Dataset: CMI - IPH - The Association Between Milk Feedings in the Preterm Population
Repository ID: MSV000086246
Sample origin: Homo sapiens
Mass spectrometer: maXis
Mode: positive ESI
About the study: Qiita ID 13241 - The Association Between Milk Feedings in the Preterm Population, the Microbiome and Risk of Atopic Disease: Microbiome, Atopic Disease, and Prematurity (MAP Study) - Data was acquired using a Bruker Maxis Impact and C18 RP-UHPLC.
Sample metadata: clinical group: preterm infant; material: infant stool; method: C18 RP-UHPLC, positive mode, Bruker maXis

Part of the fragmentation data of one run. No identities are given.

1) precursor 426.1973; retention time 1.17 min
# mz	I(rel)
112.076	457
134.071	1261
180.077	9999
181.079	951
196.097	1452
214.106	1366
232.118	396
263.138	378
293.161	341
389.170	3444
390.176	580
391.173	389

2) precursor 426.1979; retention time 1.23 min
# mz	I(rel)
134.072	1478
180.076	9999
181.079	1014
196.098	448
214.108	873
232.119	631
293.163	686
389.171	1477
390.177	704

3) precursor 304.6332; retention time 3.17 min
# mz	I(rel)
84.045	424
85.029	427
86.990	653
100.022	4272
105.001	1318
127.125	476
136.074	464
146.027	9999
147.028	446
148.024	452
217.110	717
226.117	433
240.112	842
286.101	467

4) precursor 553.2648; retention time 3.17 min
# mz	I(rel)
116.070	451
138.053	583
213.123	4875
214.126	448
230.092	454
235.107	939
316.162	768
344.156	687
362.168	2751
441.209	525
459.221	9999
460.226	1745
512.283	485
528.271	655

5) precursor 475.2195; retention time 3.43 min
# mz	I(rel)
130.064	1421
159.090	324
183.092	2134
184.076	5546
185.079	945
185.104	419
188.070	579
213.122	416
229.097	9999
230.100	2020
342.183	488

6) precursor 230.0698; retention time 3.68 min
# mz	I(rel)
77.039	638
95.050	534
105.034	9999
106.038	896
147.985	317
149.060	5634
150.062	954
160.991	2234
165.994	321
179.001	2534
184.004	564
197.013	2683
202.015	424
215.022	3318

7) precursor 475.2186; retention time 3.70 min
# mz	I(rel)
130.065	902
146.060	459
156.081	477
159.092	305
183.091	2400
184.075	4594
185.079	762
188.070	980
213.123	446
229.097	9999
230.100	1874
257.092	479

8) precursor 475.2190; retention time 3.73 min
# mz	I(rel)
130.065	1128
146.060	522
156.081	443
183.091	3032
184.076	5151
185.078	862
188.070	975
211.077	634
223.075	827
229.097	9999
230.100	1744
237.091	983
279.138	1775
297.149	1559

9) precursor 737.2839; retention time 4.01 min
# mz	I(rel)
127.039	183
193.123	184
347.096	326
365.104	160
395.166	552
423.084	185
509.144	168
527.161	587
528.156	168
557.222	949
558.224	218
575.233	836
633.204	363
737.283	9999

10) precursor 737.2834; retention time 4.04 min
# mz	I(rel)
347.092	202
357.241	173
365.112	278
366.200	188
395.167	417
487.169	157
527.156	458
557.218	949
558.222	313
559.232	181
575.232	812
576.234	282
677.257	164
737.283	9999

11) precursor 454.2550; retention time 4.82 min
# mz	I(rel)
70.065	9999
105.070	5258
133.100	7489
139.007	4975
151.074	4834
159.117	5639
175.028	4123
211.093	6537
262.180	5781
267.121	8910
355.276	4028
436.247	7631
437.231	4692
451.269	5781

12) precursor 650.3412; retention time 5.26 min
# mz	I(rel)
70.066	839
133.060	767
213.087	1571
213.123	342
214.089	304
230.113	9999
231.116	1527
262.142	514
280.153	324
308.150	326
337.105	1136

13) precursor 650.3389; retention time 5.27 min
# mz	I(rel)
70.066	845
86.095	341
123.042	630
133.060	1077
213.086	1514
213.123	903
230.113	9999
231.114	1066
262.146	458
280.153	327
308.189	300
337.106	2446
338.104	452
375.225	339

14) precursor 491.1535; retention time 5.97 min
# mz	I(rel)
105.034	6596
149.060	9623
150.063	1023
179.001	1125
197.012	1394
215.023	1534
267.054	1088
285.065	1142
334.096	9999
335.099	1036
371.080	2248
389.091	1230
475.107	4931
476.109	1488

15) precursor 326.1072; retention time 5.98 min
# mz	I(rel)
95.050	334
105.033	9999
106.036	992
121.096	403
149.059	9916
150.063	848
181.034	1023
182.036	388
197.013	384
199.046	1236
200.048	467
215.024	384
225.060	954
303.072	673

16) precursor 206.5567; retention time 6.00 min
# mz	I(rel)
77.038	1399
105.033	9999
106.036	713
147.079	412
147.983	1040
160.992	4672
165.994	1442
179.001	4555
180.007	480
184.004	1246
197.011	7275
198.019	533
202.015	934

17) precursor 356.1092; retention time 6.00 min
# mz	I(rel)
105.034	6601
106.039	386
149.059	9999
150.062	436
160.992	1166
179.002	716
197.011	1061
215.022	1339
285.064	561
311.078	434

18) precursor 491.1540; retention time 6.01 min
# mz	I(rel)
105.033	6069
149.059	9125
150.063	1035
179.002	1044
197.012	1138
215.023	1456
267.054	1058
285.065	1089
334.096	9999
335.099	1058
371.080	2077
389.090	1338
475.107	4672
476.109	1515

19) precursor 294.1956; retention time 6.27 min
# mz	I(rel)
84.016	912
93.020	3144
99.019	791
112.028	5488
112.990	1415
121.033	1045
131.001	9999
149.012	9198
167.023	2302
223.048	4299
239.130	3650
257.142	3498
275.153	6738
276.154	1490

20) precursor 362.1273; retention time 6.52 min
# mz	I(rel)
105.033	9999
106.036	682
160.991	533
163.075	6118
164.078	655
179.001	586
197.011	701
215.023	899

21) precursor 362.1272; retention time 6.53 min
# mz	I(rel)
105.033	9999
106.037	551
160.991	325
163.075	6235
164.079	605
179.002	417
197.012	438
215.022	559

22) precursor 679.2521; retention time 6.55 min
# mz	I(rel)
337.104	9999
338.108	2408
365.136	6840
366.138	1500

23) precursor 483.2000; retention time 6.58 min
# mz	I(rel)
105.034	1105
111.081	598
149.059	502
163.073	1310
195.097	454
211.143	560
233.077	1932
237.113	579
273.112	1105
339.295	588
345.194	1023
351.179	497
481.220	1616
483.199	9999

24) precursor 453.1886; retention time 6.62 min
# mz	I(rel)
105.032	1304
121.061	278
149.059	301
157.017	317
163.075	738
165.086	311
179.000	363
197.012	411
215.021	388
285.089	272
331.151	1276
450.288	1136
451.287	392
453.187	9999

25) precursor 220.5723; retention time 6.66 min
# mz	I(rel)
77.039	1157
81.034	310
93.001	357
105.033	9999
106.036	447
147.983	851
160.991	3125
165.993	1219
179.001	4958
184.004	1133
197.011	4548
202.014	321
215.022	4484
219.015	345

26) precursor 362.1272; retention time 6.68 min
# mz	I(rel)
105.033	9999
106.037	677
160.991	747
163.075	6738
164.079	640
179.001	849
197.012	970
215.023	1086

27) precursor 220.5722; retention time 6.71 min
# mz	I(rel)
77.039	1262
95.050	659
96.053	328
96.995	328
105.034	9999
160.991	3755
165.992	1459
179.001	3454
184.006	719
197.011	5131
215.022	3830

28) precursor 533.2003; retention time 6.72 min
# mz	I(rel)
105.033	8407
163.075	9999
164.078	1161
197.012	1189
215.022	1240
301.108	2488
319.049	1103
362.126	4738
381.101	2473
399.111	5473
400.115	1429
503.137	9052
504.141	2807
521.148	3383

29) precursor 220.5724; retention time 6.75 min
# mz	I(rel)
77.040	1241
95.049	676
105.034	9999
117.001	629
147.984	676
160.989	2340
165.993	1451
179.002	5175
184.005	525
197.012	5371
198.017	478
202.019	582
215.023	5932
216.025	448

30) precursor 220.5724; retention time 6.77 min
# mz	I(rel)
81.032	565
105.033	9999
139.006	452
147.982	543
160.990	3432
165.993	1081
179.001	3630
197.012	5922
215.021	5170

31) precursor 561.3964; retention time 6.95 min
# mz	I(rel)
105.033	396
125.097	190
149.060	1539
163.075	1545
164.079	151
171.102	186
193.085	126
227.128	381
347.112	187
365.153	183
415.224	138
558.336	225
558.843	252
561.398	9999

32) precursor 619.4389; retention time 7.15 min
# mz	I(rel)
319.223	156
323.255	1964
324.260	154
331.953	222
393.969	327
413.976	269
415.973	259
455.986	287
475.993	335
477.988	665
540.006	1775
541.011	166
558.016	552
619.439	9999

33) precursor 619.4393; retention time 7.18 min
# mz	I(rel)
323.256	1268
324.258	92
331.953	136
351.960	113
393.971	245
413.977	174
415.972	176
455.986	259
475.993	245
477.989	483
540.006	1395
541.009	121
558.016	418
619.439	9999

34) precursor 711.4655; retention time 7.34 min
# mz	I(rel)
123.041	59
197.080	50
355.212	67
355.280	54
365.139	74
366.141	65
373.225	65
385.178	86
707.494	197
708.497	1352
709.500	345
711.465	9999

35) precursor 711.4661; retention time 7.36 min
# mz	I(rel)
123.042	101
137.057	80
157.018	65
237.109	57
355.283	80
365.140	126
366.142	139
385.182	77
415.197	73
528.330	80
707.494	161
708.496	1174
709.495	367
711.465	9999

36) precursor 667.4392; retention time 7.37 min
# mz	I(rel)
123.041	71
337.207	70
355.216	199
355.278	68
365.136	236
366.138	177
367.166	83
373.226	114
607.374	71
663.468	118
664.468	1163
665.385	114
665.469	359
667.439	9999

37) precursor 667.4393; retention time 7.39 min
# mz	I(rel)
195.098	68
237.109	58
355.215	223
355.288	75
365.136	251
366.141	196
369.151	85
373.222	96
605.366	86
663.460	123
664.469	1027
665.398	160
665.473	248
667.439	9999

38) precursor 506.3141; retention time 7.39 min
# mz	I(rel)
121.065	594
139.074	216
165.089	322
233.189	337
277.216	375
321.240	250
363.176	428
407.204	866
451.228	752
495.256	370
503.305	1528
503.807	1158
504.321	473
506.314	9999

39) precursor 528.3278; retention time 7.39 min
# mz	I(rel)
89.060	1141
123.042	633
133.086	1322
177.111	815
209.078	516
233.187	544
267.119	608
407.202	1077
451.229	619
495.257	948
525.316	1141
525.821	752
526.325	815
528.327	9999

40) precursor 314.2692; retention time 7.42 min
# mz	I(rel)
67.056	540
76.041	613
81.071	669
95.084	839
105.034	7392
106.037	669
109.102	563
149.059	9999
150.063	1103
181.081	585

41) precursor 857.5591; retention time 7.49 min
# mz	I(rel)
233.189	65
234.194	59
277.216	55
278.217	70
853.585	51
854.592	140
857.560	9999

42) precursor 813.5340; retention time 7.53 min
# mz	I(rel)
123.040	123
181.082	67
337.203	124
377.265	73
456.227	61
810.558	83
811.456	57
813.534	9999

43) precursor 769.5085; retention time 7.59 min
# mz	I(rel)
123.042	514
137.059	216
181.083	193
197.078	303
209.075	256
211.093	237
223.095	256
317.179	859
335.189	1037
413.180	185
415.193	186
766.404	229
766.544	252
769.509	9999

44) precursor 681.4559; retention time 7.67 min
# mz	I(rel)
123.043	227
137.056	253
179.066	191
197.076	251
209.078	217
211.094	192
255.121	228
337.104	1039
338.106	166
365.136	1636
366.141	480
619.360	160
679.366	285
681.455	9999

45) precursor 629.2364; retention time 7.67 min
# mz	I(rel)
123.042	936
137.056	704
233.190	745
261.109	4357
262.112	810
277.217	1152
317.178	737
335.189	612
409.127	3498
410.127	1157
451.227	693
507.199	1767
508.203	688
629.234	9999

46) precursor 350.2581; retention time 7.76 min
# mz	I(rel)
93.021	1376
95.085	1553
99.021	754
112.028	6235
112.990	1265
121.033	1583
131.002	7060
149.011	5888
167.019	1300
223.049	6596
295.192	2215
313.205	4790
331.215	9999
332.218	1456

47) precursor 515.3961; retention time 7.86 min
# mz	I(rel)
112.028	3715
123.041	1765
131.001	2390
149.012	2373
223.049	6274
231.143	8632
240.147	2232
295.194	2243
313.205	4008
331.216	9232
350.258	9999
350.760	5502
387.241	5126
405.250	2213

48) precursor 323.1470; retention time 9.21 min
# mz	I(rel)
109.104	2749
135.116	2309
165.058	2602
191.067	3596
193.082	4357
249.111	2954
284.293	2632
321.167	2954
323.148	9999

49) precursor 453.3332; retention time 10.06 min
# mz	I(rel)
95.085	626
121.063	800
123.041	1982
137.058	520
137.095	538
163.076	508
187.036	9999
188.039	1006
193.085	541
221.113	599
235.129	584
251.124	523
451.267	882
453.330	1268

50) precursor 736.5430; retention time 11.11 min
# mz	I(rel)
74.097	9999
123.043	1257
137.057	1001
181.083	1166
197.080	942
209.075	935
211.095	784
223.093	812
237.110	819
255.119	1075
271.118	752
283.115	665
329.162	648
341.154	847

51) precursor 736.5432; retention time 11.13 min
# mz	I(rel)
74.097	9999
123.042	2134
137.057	1078
179.067	705
181.084	1229
195.099	767
197.078	610
209.078	724
211.094	871
223.095	597
237.110	672
253.106	770
255.120	1160
263.125	662
